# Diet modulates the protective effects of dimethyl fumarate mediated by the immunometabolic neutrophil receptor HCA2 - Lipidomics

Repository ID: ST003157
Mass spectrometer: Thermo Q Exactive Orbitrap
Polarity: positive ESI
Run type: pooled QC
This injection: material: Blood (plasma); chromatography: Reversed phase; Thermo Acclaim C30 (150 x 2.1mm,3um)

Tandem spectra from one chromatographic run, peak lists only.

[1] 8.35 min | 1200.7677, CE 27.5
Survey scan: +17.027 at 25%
ms2 <- data.frame(mz_values = c(86.0967, 91.9477, 91.9540, 146.9823, 166.2009, 251.2121, 645.4920, 769.4772, 1182.9840),
  intensity_values = c(30, 43, 94, 83, 22, 23, 100, 37, 28))

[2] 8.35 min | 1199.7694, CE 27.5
ms2 <- data.frame(mz_values = c(91.9475, 91.9537, 126.8908, 139.9067, 190.1644, 785.7050, 1022.8056, 1199.7727),
  intensity_values = c(37, 100, 15, 16, 18, 20, 19, 94))

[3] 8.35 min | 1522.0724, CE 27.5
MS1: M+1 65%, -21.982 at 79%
ms2 <- data.frame(mz_values = c(146.9820, 184.0740, 253.6720, 254.4330, 542.4939, 543.4937, 594.4487, 645.4796, 666.4851, 790.7424, 882.5979, 1404.4835),
  intensity_values = c(5, 100, 5, 5, 8, 10, 5, 6, 5, 5, 6, 6))

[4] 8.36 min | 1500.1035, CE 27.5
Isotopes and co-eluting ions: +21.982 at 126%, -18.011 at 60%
ms2 <- data.frame(mz_values = c(144.6776, 184.0742, 351.6719, 370.6399, 374.4529, 378.4808, 428.2176, 1055.2927, 1056.7153, 1112.5388, 1192.7310),
  intensity_values = c(11, 100, 10, 12, 11, 10, 11, 11, 12, 11, 17))

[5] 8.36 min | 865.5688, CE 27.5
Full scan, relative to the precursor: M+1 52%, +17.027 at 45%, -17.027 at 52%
ms2 <- data.frame(mz_values = c(89.0599, 91.9481, 91.9541, 132.9081, 141.1189, 173.1294, 184.0743, 296.2065, 616.6055, 676.1306, 813.0114, 858.0503),
  intensity_values = c(46, 47, 83, 26, 30, 33, 100, 30, 32, 35, 38, 35))

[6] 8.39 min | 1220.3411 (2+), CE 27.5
ms2 <- data.frame(mz_values = c(184.0737, 242.2473, 331.5925, 397.7454, 427.1154, 572.1166, 580.7661, 645.4858, 646.4927, 769.4861, 828.5567),
  intensity_values = c(77, 12, 12, 14, 16, 15, 15, 100, 38, 21, 44))

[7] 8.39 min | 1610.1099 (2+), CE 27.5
ms2 <- data.frame(mz_values = c(261.6692, 473.6411, 492.9921, 511.3995, 595.4747, 596.4769, 621.4840, 623.5039, 645.4872, 646.4922, 681.6746, 745.4839, 769.4769, 770.4827, 778.5372, 804.5539, 828.5479, 829.5628, 1119.9636, 1204.3505, 1253.2932, 1543.7148, 2233.7241),
  intensity_values = c(5, 5, 6, 5, 8, 7, 27, 12, 100, 18, 6, 14, 59, 11, 15, 17, 57, 13, 7, 7, 8, 7, 8))

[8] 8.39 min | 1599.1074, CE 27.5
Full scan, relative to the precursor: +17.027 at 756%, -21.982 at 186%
ms2 <- data.frame(mz_values = c(118.2003, 126.0357, 126.1685, 134.2896, 145.2628, 146.9824, 149.4429, 162.4384, 184.0740, 185.0762, 226.9712, 238.6741, 262.5691, 354.2380, 426.0857, 490.4847, 542.4946, 609.4969, 611.1084, 645.4833, 646.4920, 666.4923, 769.4811, 828.5594, 1216.2399),
  intensity_values = c(5, 5, 6, 6, 6, 19, 6, 5, 100, 7, 7, 6, 7, 7, 11, 9, 23, 12, 11, 59, 30, 26, 18, 21, 11))

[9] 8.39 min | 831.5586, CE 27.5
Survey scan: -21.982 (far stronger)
ms2 <- data.frame(mz_values = c(58.0447, 86.0967, 87.1001, 91.9482, 91.9541, 146.9823, 147.9854, 148.9872, 184.0739, 185.0779, 199.8162, 201.8168, 266.8372, 420.6692, 559.4774, 626.5212, 646.4924, 647.4951, 648.4993, 772.4791),
  intensity_values = c(3, 33, 7, 6, 8, 58, 7, 5, 100, 7, 3, 3, 3, 4, 4, 6, 10, 16, 56, 5))

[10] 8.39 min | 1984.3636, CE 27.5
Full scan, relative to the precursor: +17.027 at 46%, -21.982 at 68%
ms2 <- data.frame(mz_values = c(146.7567, 146.9820, 157.6342, 184.0739, 185.5679, 198.0903, 226.8302, 322.4718, 322.9615, 422.4475, 478.3328, 508.0802, 645.4917, 769.4791, 1359.7267, 1707.3685),
  intensity_values = c(3, 3, 2, 100, 3, 4, 4, 4, 3, 4, 7, 4, 8, 5, 6, 6))

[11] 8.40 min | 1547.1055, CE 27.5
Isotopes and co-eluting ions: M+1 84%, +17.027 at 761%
ms2 <- data.frame(mz_values = c(113.3761, 146.9821, 148.2359, 184.0740, 226.8266, 388.5923, 389.7622, 481.4320, 483.8769, 494.4010, 542.4968, 645.4890, 762.3973, 767.7256, 994.6395, 1025.9163, 1520.9639),
  intensity_values = c(3, 9, 5, 100, 4, 6, 5, 6, 6, 6, 8, 11, 7, 6, 8, 9, 7))

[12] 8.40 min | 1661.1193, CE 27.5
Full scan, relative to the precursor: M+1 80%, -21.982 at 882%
ms2 <- data.frame(mz_values = c(146.9817, 161.5420, 178.6925, 191.2886, 198.0889, 207.3541, 265.1067, 288.0198, 519.1945, 572.6956, 591.6410, 601.3843, 645.4879, 646.4918, 671.5058, 672.5099, 729.8000, 769.4814, 795.5015, 796.4913, 1154.1490),
  intensity_values = c(31, 12, 13, 14, 19, 15, 16, 15, 20, 18, 18, 17, 100, 65, 81, 68, 20, 48, 35, 23, 22))
